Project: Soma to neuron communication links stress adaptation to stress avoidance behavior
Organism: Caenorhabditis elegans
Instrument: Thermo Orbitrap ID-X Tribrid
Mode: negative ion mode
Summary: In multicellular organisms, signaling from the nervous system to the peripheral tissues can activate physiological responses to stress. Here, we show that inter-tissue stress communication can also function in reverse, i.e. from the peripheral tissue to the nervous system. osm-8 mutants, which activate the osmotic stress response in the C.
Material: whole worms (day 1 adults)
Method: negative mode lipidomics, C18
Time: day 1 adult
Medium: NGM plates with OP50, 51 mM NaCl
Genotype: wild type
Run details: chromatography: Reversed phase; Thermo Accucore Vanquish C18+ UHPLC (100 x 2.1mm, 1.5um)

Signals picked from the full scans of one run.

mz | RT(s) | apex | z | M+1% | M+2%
509.1700 | 237 | 3.5e5 | 1 | 30 | -
313.0783 | 237 | 1.4e5 | - | - | -
611.4889 | 237 | 6.5e4 | - | - | -
535.4365 | 237 | 6.2e4 | - | - | -
892.4819 | 237 | 5.6e4 | - | - | -
452.3823 | 237 | 4.7e4 | - | - | -
469.3169 | 239 | 9.1e4 | - | - | -
674.4031 | 239 | 8.2e4 | - | - | -
583.4578 | 239 | 7.9e4 | - | - | -
255.2412 | 239 | 4.9e4 | - | - | -
305.2483 | 239 | 4.5e4 | - | - | -
461.3117 | 240 | 2.9e5 | 1 | 25 | -
384.3116 | 240 | 2.7e5 | - | - | -
463.3275 | 240 | 1.9e5 | - | - | -
491.3375 | 240 | 1.3e5 | - | - | -
952.5531 | 240 | 9.2e4 | 1 | 59 | -
347.2071 | 240 | 6.1e4 | - | - | -
415.2697 | 240 | 5.5e4 | - | - | -
515.2858 | 240 | 5.2e4 | - | - | -
916.5545 | 240 | 4.7e4 | - | - | -
506.3248 | 242 | 3.8e5 | - | - | -
608.3931 | 242 | 2.5e5 | - | - | -
522.3196 | 242 | 2.3e5 | - | - | -
335.2202 | 242 | 1.8e5 | - | - | -
910.5437 | 242 | 1.7e5 | 1 | 59 | -
630.3774 | 242 | 1.4e5 | - | - | -
720.4450 | 242 | 8.2e4 | - | - | -
772.4758 | 242 | 6.4e4 | - | - | -
295.1186 | 242 | 5.4e4 | - | - | -
555.4625 | 242 | 5.2e4 | - | - | -
507.2806 | 242 | 4.9e4 | - | - | -
435.1512 | 243 | 1.6e5 | - | - | -
914.5392 | 243 | 1.3e5 | - | - | -
302.2205 | 243 | 8.7e4 | - | - | -
872.5278 | 243 | 6.3e4 | - | - | -
390.1846 | 243 | 5.4e4 | - | - | -
358.1949 | 243 | 4.7e4 | - | - | -
886.5435 | 243 | 4.6e4 | - | - | -
376.1838 | 245 | 3.7e5 | 1 | 25 | -
784.4760 | 245 | 1.5e5 | 1 | 52 | -
402.3220 | 245 | 1.4e5 | - | - | -
359.1530 | 245 | 1.4e5 | - | - | -
666.3979 | 245 | 1.1e5 | - | - | -
342.3011 | 245 | 8.9e4 | - | - | -
417.3005 | 245 | 6.9e4 | - | - | -
660.3877 | 245 | 6.9e4 | - | - | -
387.2747 | 245 | 5.6e4 | - | - | -
485.3844 | 245 | 4.5e4 | - | - | -
452.3143 | 246 | 3.3e5 | - | - | -
429.3217 | 246 | 2.0e5 | - | - | -
395.3526 | 246 | 1.3e5 | - | - | -
477.3217 | 246 | 1.1e5 | - | - | -
511.4365 | 246 | 9.7e4 | - | - | -
541.3744 | 246 | 8.8e4 | - | - | -
510.4242 | 246 | 6.9e4 | - | - | -
339.1810 | 246 | 5.2e4 | - | - | -
509.2601 | 246 | 4.4e4 | - | - | -
313.2747 | 248 | 2.9e5 | - | - | -
758.4603 | 248 | 1.1e5 | - | - | -
844.4967 | 248 | 1.0e5 | - | - | -
457.2954 | 248 | 8.3e4 | - | - | -
634.3722 | 248 | 6.7e4 | - | - | -
426.2316 | 248 | 6.1e4 | - | - | -
578.3463 | 248 | 6.0e4 | - | - | -
255.2413 | 248 | 5.5e4 | - | - | -
330.1638 | 248 | 5.1e4 | - | - | -
782.4605 | 248 | 5.0e4 | - | - | -
900.5377 | 249 | 1.2e5 | 1 | 59 | 60
559.3506 | 249 | 9.3e4 | - | - | -
786.4913 | 249 | 6.5e4 | - | - | -
506.3248 | 251 | 3.0e5 | - | - | -
826.4866 | 251 | 1.2e5 | - | - | -
898.5214 | 251 | 9.2e4 | - | - | -
545.3693 | 251 | 7.5e4 | - | - | -
529.2651 | 251 | 6.3e4 | - | - | -
487.2180 | 251 | 6.2e4 | - | - | -
537.4522 | 251 | 5.8e4 | - | - | -
473.2742 | 251 | 4.5e4 | - | - | -
323.2202 | 252 | 1.6e5 | - | - | -
569.1369 | 252 | 1.3e5 | - | - | -
329.2484 | 252 | 1.2e5 | - | - | -
481.4258 | 252 | 1.1e5 | - | - | -
256.1998 | 252 | 6.9e4 | - | - | -
904.5553 | 252 | 6.7e4 | - | - | -
501.3067 | 252 | 5.8e4 | - | - | -
523.4365 | 252 | 5.6e4 | - | - | -
421.2439 | 252 | 5.6e4 | - | - | -
345.1188 | 252 | 4.6e4 | - | - | -
495.4413 | 252 | 4.6e4 | - | - | -
388.2053 | 252 | 4.5e4 | - | - | -
509.4207 | 254 | 1.7e5 | - | - | -
476.3140 | 254 | 1.4e5 | - | - | -
618.3773 | 254 | 9.9e4 | - | - | -
808.4761 | 254 | 9.0e4 | - | - | -
309.1706 | 254 | 6.7e4 | - | - | -
334.1587 | 254 | 6.3e4 | - | - | -
383.3527 | 254 | 5.7e4 | - | - | -
273.1707 | 254 | 5.5e4 | - | - | -
429.1762 | 254 | 5.3e4 | - | - | -
505.2286 | 254 | 5.2e4 | - | - | -
